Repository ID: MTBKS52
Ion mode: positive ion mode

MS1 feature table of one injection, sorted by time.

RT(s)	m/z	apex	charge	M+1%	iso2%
705	143.966	3.6e1	-	-	-
705	130.970	2.0e1	-	-	-
705	154.998	1.6e1	-	-	-
705	100.509	3.4e1	-	-	-
705	223.994	1.7e1	-	-	-
706	184.991	3.4e1	-	-	-
706	335.158	2.3e1	-	-	-
706	504.279	1.7e1	-	-	-
707	113.017	1.9e1	-	-	-
707	111.989	1.6e1	-	-	-
707	158.968	6.0e1	-	-	-
707	280.242	4.1e1	-	-	-
708	113.966	4.4e1	-	-	-
708	141.963	4.2e1	-	-	-
709	115.968	2.2e1	-	-	-
710	454.301	5.7e1	-	-	-
710	561.190	2.3e1	-	-	-
710	679.441	2.2e1	-	-	-
712	561.196	2.1e1	-	-	-
712	529.255	2.6e1	-	-	-
712	128.952	2.6e1	-	-	-
713	560.192	2.3e1	-	-	-
714	115.970	1.8e1	-	-	-
715	186.967	3.4e1	-	-	-
716	529.262	2.2e1	-	-	-
717	165.990	1.7e1	-	-	-
717	139.992	4.7e1	-	-	-
717	140.999	2.4e1	-	-	-
717	616.461	2.2e1	-	-	-
718	128.955	2.7e1	-	-	-
718	158.010	2.2e1	-	-	-
719	572.441	3.5e1	-	-	-
720	572.451	4.3e1	-	-	-
720	184.991	3.2e1	-	-	-
720	115.971	2.2e1	-	-	-
720	545.389	2.8e1	-	-	-
721	528.416	6.7e1	1	31	-
721	433.237	2.5e1	-	-	-
721	677.369	1.7e1	-	-	-
722	291.257	5.1e1	-	-	-
722	703.410	3.2e1	-	-	-
722	467.365	2.4e1	-	-	-
722	522.292	2.3e1	-	-	-
722	356.154	2.0e1	-	-	-
722	542.444	1.7e1	-	-	-
722	677.390	1.7e1	-	-	-
722	417.252	1.6e1	-	-	-
722	140.958	1.5e1	-	-	-
723	454.382	4.8e1	-	-	-
723	468.393	3.0e1	-	-	-
723	331.288	2.5e1	-	-	-
724	113.018	1.9e1	-	-	-
724	415.304	3.0e1	-	-	-
724	441.367	2.9e1	-	-	-
724	158.008	1.8e1	-	-	-
724	459.334	1.5e1	-	-	-
725	423.342	5.3e1	-	-	-
725	424.362	5.8e1	1	32	-
725	402.290	2.9e1	-	-	-
725	140.963	2.2e1	-	-	-
726	581.303	1.5e1	-	-	-
726	141.990	2.0e1	-	-	-
726	154.969	1.8e1	-	-	-
727	158.965	6.3e1	-	-	-
727	337.282	3.4e1	-	-	-
727	165.989	1.9e1	-	-	-
728	393.325	1.7e1	-	-	-
729	184.988	3.7e1	-	-	-
729	113.966	3.7e1	-	-	-
729	130.969	1.8e1	-	-	-
729	651.222	1.6e1	-	-	-
730	277.183	5.8e1	-	-	-
730	240.107	1.5e1	-	-	-
730	436.294	3.4e1	-	-	-
730	275.634	2.1e1	-	-	-
730	262.153	2.0e1	-	-	-
731	598.296	4.1e1	-	-	-
731	371.287	2.5e1	-	-	-
731	595.262	2.1e1	1	62	-
732	380.350	2.7e1	-	-	-
732	518.330	2.6e1	-	-	-
732	581.295	2.0e1	-	-	-
732	276.636	1.5e1	-	-	-
733	480.313	2.9e1	-	-	-
733	128.951	1.9e1	-	-	-
734	165.992	2.1e1	-	-	-
735	113.970	3.2e1	-	-	-
735	524.357	2.5e1	-	-	-
735	182.977	3.9e1	-	-	-
736	110.022	3.1e1	-	-	-
736	337.284	2.3e1	-	-	-
737	223.999	2.0e1	-	-	-
737	223.993	2.1e1	-	-	-
738	184.990	4.7e1	-	-	-
738	366.369	2.2e1	-	-	-
738	186.968	3.0e1	-	-	-
739	143.964	3.4e1	-	-	-
740	165.995	2.4e1	-	-	-
740	140.999	2.5e1	-	-	-
741	141.963	4.7e1	-	-	-
741	186.974	4.1e1	-	-	-
742	182.974	3.7e1	-	-	-
743	321.197	1.6e1	-	-	-
743	415.230	1.9e1	-	-	-
743	366.382	1.6e1	-	-	-
744	158.968	5.1e1	-	-	-
744	433.243	2.6e1	-	-	-
745	523.375	1.8e1	-	-	-
746	141.965	4.4e1	-	-	-
748	223.989	2.7e1	-	-	-
748	154.979	2.5e1	-	-	-
749	165.991	2.1e1	-	-	-
749	534.373	1.8e1	-	-	-
750	355.283	3.1e1	-	-	-
751	412.220	1.6e1	-	-	-
751	263.240	2.2e1	-	-	-
751	130.972	1.5e1	-	-	-
752	263.244	2.8e1	-	-	-
753	137.969	2.0e1	-	-	-
753	289.644	2.9e1	-	-	-
753	112.519	2.7e1	-	-	-
753	412.213	2.6e1	-	-	-
753	288.642	2.4e1	-	-	-
753	415.224	1.9e1	-	-	-
754	113.018	2.5e1	-	-	-
754	512.421	2.1e1	-	-	-
754	556.453	1.9e1	-	-	-
754	223.994	2.5e1	-	-	-
755	149.027	3.5e1	-	-	-
755	141.003	2.4e1	-	-	-
756	113.967	4.1e1	-	-	-
756	335.274	1.6e1	-	-	-
758	165.991	2.0e1	-	-	-
759	241.889	2.7e1	-	-	-
759	184.994	4.3e1	-	-	-
760	468.397	2.8e1	-	-	-
760	243.891	1.9e1	-	-	-
762	165.986	2.3e1	-	-	-
762	424.370	1.6e1	-	-	-
762	182.971	3.0e1	-	-	-
762	473.352	2.6e1	-	-	-
762	243.898	1.5e1	-	-	-
763	128.957	2.3e1	-	-	-
763	143.965	3.7e1	-	-	-
764	184.990	4.9e1	-	-	-
764	141.992	2.7e1	-	-	-
764	473.343	1.8e1	-	-	-
764	407.350	1.6e1	-	-	-
765	128.953	1.9e1	-	-	-
766	622.382	1.8e1	-	-	-
766	433.243	1.6e1	-	-	-
767	588.373	2.3e1	-	-	-
768	140.962	2.0e1	-	-	-
768	812.467	1.7e1	-	-	-
768	128.958	1.7e1	-	-	-
769	182.969	3.8e1	-	-	-
769	429.316	3.1e1	-	-	-
769	241.888	2.3e1	-	-	-
769	101.071	1.7e1	-	-	-
770	489.269	3.8e1	-	-	-
770	473.268	1.9e1	-	-	-
771	363.315	2.1e1	-	-	-
772	335.267	4.1e1	-	-	-
772	565.211	1.8e1	-	-	-
772	338.279	5.1e1	-	-	-
772	563.209	1.8e1	-	-	-
773	509.288	5.9e1	-	-	-
773	429.324	2.6e1	-	-	-
773	223.990	2.2e1	-	-	-
774	385.293	3.1e1	-	-	-
774	186.978	3.1e1	-	-	-
774	243.890	2.6e1	-	-	-
774	223.994	2.5e1	-	-	-
775	424.374	1.5e1	-	-	-
776	158.965	3.7e1	-	-	-
776	140.998	3.4e1	-	-	-
776	531.281	2.5e1	-	-	-
776	340.363	1.9e1	-	-	-
776	145.956	1.9e1	-	-	-
777	142.991	1.6e1	-	-	-
778	338.279	5.0e1	-	-	-
778	101.074	1.9e1	-	-	-
778	385.305	1.8e1	-	-	-
779	812.463	4.3e1	-	-	-
779	497.322	3.4e1	-	-	-
779	580.331	2.6e1	-	-	-
779	141.986	2.5e1	-	-	-
779	468.397	1.6e1	-	-	-
779	184.990	4.7e1	-	-	-
779	510.358	4.1e1	-	-	-
779	143.964	3.9e1	-	-	-
779	547.336	3.2e1	-	-	-
779	142.997	1.7e1	-	-	-
780	812.483	4.8e1	-	-	-
780	712.480	4.3e1	-	-	-
780	545.389	7.3e1	-	-	-
780	622.387	4.5e1	1	43	-
780	742.476	3.2e1	-	-	-
780	722.505	2.8e1	-	-	-
780	165.989	2.3e1	-	-	-
781	465.226	5.9e1	-	-	-
781	335.267	3.3e1	-	-	-
781	271.094	1.6e1	-	-	-
781	549.423	5.4e1	1	53	-
781	890.553	4.5e1	1	52	-
781	659.380	4.5e1	1	36	-
781	678.500	2.4e1	-	-	-
782	466.220	3.3e1	-	-	-
782	678.488	2.3e1	-	-	-
782	693.470	2.2e1	-	-	-
782	550.423	2.2e1	-	-	-
782	896.537	1.8e1	-	-	-
782	140.960	1.7e1	-	-	-
782	128.957	1.6e1	-	-	-
782	588.377	5.7e1	1	29	-
782	895.511	4.9e1	-	-	-
782	303.693	3.3e1	-	-	-
782	465.727	3.1e1	-	-	-
782	141.989	3.0e1	-	-	-
782	113.018	2.8e1	-	-	-
782	464.226	1.9e1	2	79	-
782	813.472	1.6e1	-	-	-
784	182.972	3.9e1	-	-	-
785	111.522	5.3e1	-	-	-
786	141.963	4.8e1	-	-	-
786	747.427	2.3e1	-	-	-
786	742.485	3.6e1	-	-	-
787	711.476	5.1e1	-	-	-
787	142.993	2.0e1	-	-	-
787	812.471	3.2e1	-	-	-
787	595.317	2.6e1	-	-	-
787	550.429	1.7e1	-	-	-
787	137.972	1.6e1	-	-	-
788	873.514	4.4e1	-	-	-
788	546.397	4.2e1	-	-	-
788	115.968	3.2e1	-	-	-
788	895.519	3.2e1	-	-	-
788	261.229	2.5e1	-	-	-
788	590.434	2.1e1	-	-	-
788	243.890	2.6e1	-	-	-
788	241.886	2.2e1	-	-	-
788	896.509	2.1e1	-	-	-
789	353.274	6.1e1	-	-	-
790	335.267	3.4e1	-	-	-
790	340.368	2.5e1	-	-	-
791	141.966	4.8e1	-	-	-
791	184.991	5.4e1	-	-	-
792	241.890	2.3e1	-	-	-
792	138.974	1.8e1	-	-	-
793	141.962	4.6e1	-	-	-
794	112.519	3.1e1	-	-	-
794	145.959	2.2e1	-	-	-
795	223.992	3.0e1	-	-	-
795	165.994	1.9e1	-	-	-
795	182.972	4.6e1	-	-	-
796	340.369	2.3e1	-	-	-
797	779.472	2.3e1	-	-	-
797	775.512	1.7e1	-	-	-
797	141.992	2.6e1	-	-	-
798	142.992	2.0e1	-	-	-
798	284.915	1.7e1	-	-	-
798	140.964	1.7e1	-	-	-
799	324.295	3.1e1	-	-	-
799	774.518	3.1e1	-	-	-
799	709.467	2.5e1	-	-	-
799	241.894	2.3e1	-	-	-
799	497.316	2.1e1	-	-	-
799	165.987	2.0e1	-	-	-
799	577.417	1.7e1	-	-	-
800	141.002	3.2e1	-	-	-
800	141.967	4.5e1	-	-	-
800	340.362	2.6e1	-	-	-
801	480.232	2.0e1	-	-	-
802	261.228	5.7e1	1	23	-
802	691.449	1.8e1	-	-	-
803	354.280	6.6e1	-	-	-
803	335.266	3.6e1	-	-	-
803	869.501	2.9e1	-	-	-
803	243.889	2.5e1	-	-	-
803	482.403	2.0e1	-	-	-
803	154.985	1.8e1	-	-	-
803	435.260	1.7e1	-	-	-
803	243.218	1.6e1	-	-	-
804	158.969	3.6e1	-	-	-
804	417.243	3.0e1	1	33	-
804	165.997	2.3e1	-	-	-
804	143.966	4.7e1	-	-	-
805	140.998	3.8e1	-	-	-
805	241.893	3.0e1	-	-	-
805	565.216	1.6e1	-	-	-
805	128.954	1.6e1	-	-	-
806	338.290	2.4e1	-	-	-
806	113.968	3.0e1	-	-	-
806	338.280	2.6e1	-	-	-
807	141.965	4.2e1	-	-	-
807	302.987	4.0e1	-	-	-
807	869.493	2.4e1	-	-	-
808	339.299	1.6e1	-	-	-
808	186.974	3.5e1	-	-	-
808	991.551	2.2e1	-	-	-
808	563.210	1.6e1	-	-	-
809	223.993	3.5e1	-	-	-
809	506.261	2.7e1	-	-	-
809	115.972	2.1e1	-	-	-
809	243.896	1.7e1	-	-	-
809	443.345	1.6e1	-	-	-
810	271.095	1.9e1	-	-	-
810	182.967	4.3e1	-	-	-
810	165.989	1.8e1	-	-	-
811	338.286	2.1e1	-	-	-
811	448.265	4.2e1	-	-	-
811	464.714	2.1e1	-	-	-
812	270.100	4.8e1	-	-	-
812	893.504	3.9e1	-	-	-
812	540.199	3.3e1	-	-	-
812	300.979	2.5e1	-	-	-
812	531.285	2.2e1	-	-	-
812	691.446	2.0e1	-	-	-
812	537.195	4.5e1	-	-	-
812	158.965	3.3e1	-	-	-
812	304.979	3.0e1	-	-	-
812	141.990	3.0e1	-	-	-
813	536.203	3.4e1	-	-	-
813	474.274	2.4e1	-	-	-
813	511.238	2.4e1	-	-	-
813	269.179	1.5e1	-	-	-
813	1021.452	1.5e1	-	-	-
813	302.985	5.2e1	-	-	-
813	965.546	4.4e1	-	-	-
813	617.435	3.5e1	-	-	-
813	484.285	2.3e1	-	-	-
813	894.509	1.8e1	-	-	-
814	894.495	1.9e1	-	-	-
814	291.111	1.7e1	-	-	-
814	243.891	1.7e1	-	-	-
814	529.395	7.4e1	-	-	-
814	473.269	6.3e1	-	-	-
814	633.428	5.7e1	1	45	-
814	290.615	4.6e1	-	-	-
814	141.962	3.6e1	-	-	-
814	888.543	3.4e1	-	-	-
814	538.194	2.2e1	-	-	-
814	580.213	1.7e1	-	-	-
814	100.015	1.6e1	-	-	-
815	541.196	4.7e1	-	-	-
815	599.416	4.2e1	-	-	-
815	492.294	2.5e1	-	-	-
815	537.205	4.8e1	-	-	-
815	616.425	4.1e1	-	-	-
815	464.723	2.7e1	-	-	-
815	223.997	2.6e1	-	-	-
815	241.890	2.1e1	-	-	-
815	165.996	1.8e1	-	-	-
816	243.887	2.4e1	-	-	-
816	291.612	2.2e1	-	-	-
816	691.462	1.8e1	-	-	-
816	536.191	2.5e1	-	-	-
817	464.220	3.1e1	-	-	-
817	142.995	1.6e1	-	-	-
817	506.262	1.6e1	-	-	-
818	338.278	1.9e1	-	-	-
819	691.442	2.1e1	-	-	-
820	154.972	1.9e1	-	-	-
820	599.426	2.4e1	-	-	-
820	615.419	1.7e1	-	-	-
821	600.433	3.9e1	-	-	-
822	417.246	3.3e1	-	-	-
822	158.968	3.3e1	-	-	-
822	100.013	2.0e1	-	-	-
823	335.139	1.8e1	-	-	-
823	142.998	1.7e1	-	-	-
824	137.973	1.6e1	-	-	-
824	608.256	2.4e1	-	-	-
824	464.219	1.6e1	-	-	-
825	607.263	4.9e1	-	-	-
825	243.886	3.0e1	-	-	-
825	491.179	1.6e1	-	-	-
825	319.306	1.6e1	-	-	-
825	335.266	1.5e1	-	-	-
825	417.241	3.7e1	-	-	-
825	115.967	2.6e1	-	-	-
825	517.384	1.7e1	-	-	-
825	142.992	1.6e1	-	-	-
825	399.318	1.5e1	-	-	-
826	141.001	4.5e1	-	-	-
827	336.333	5.6e1	-	-	-
827	112.520	3.1e1	-	-	-
827	141.995	2.9e1	-	-	-
827	223.995	2.7e1	-	-	-
827	284.915	1.5e1	-	-	-
828	525.389	5.9e1	-	-	-
828	241.890	2.8e1	-	-	-
828	165.992	2.1e1	-	-	-
828	617.419	2.1e1	-	-	-
829	600.427	3.3e1	-	-	-
829	615.414	2.3e1	-	-	-
829	158.969	2.0e1	-	-	-
829	468.391	2.0e1	-	-	-
830	702.549	1.8e1	-	-	-
831	243.893	2.9e1	-	-	-
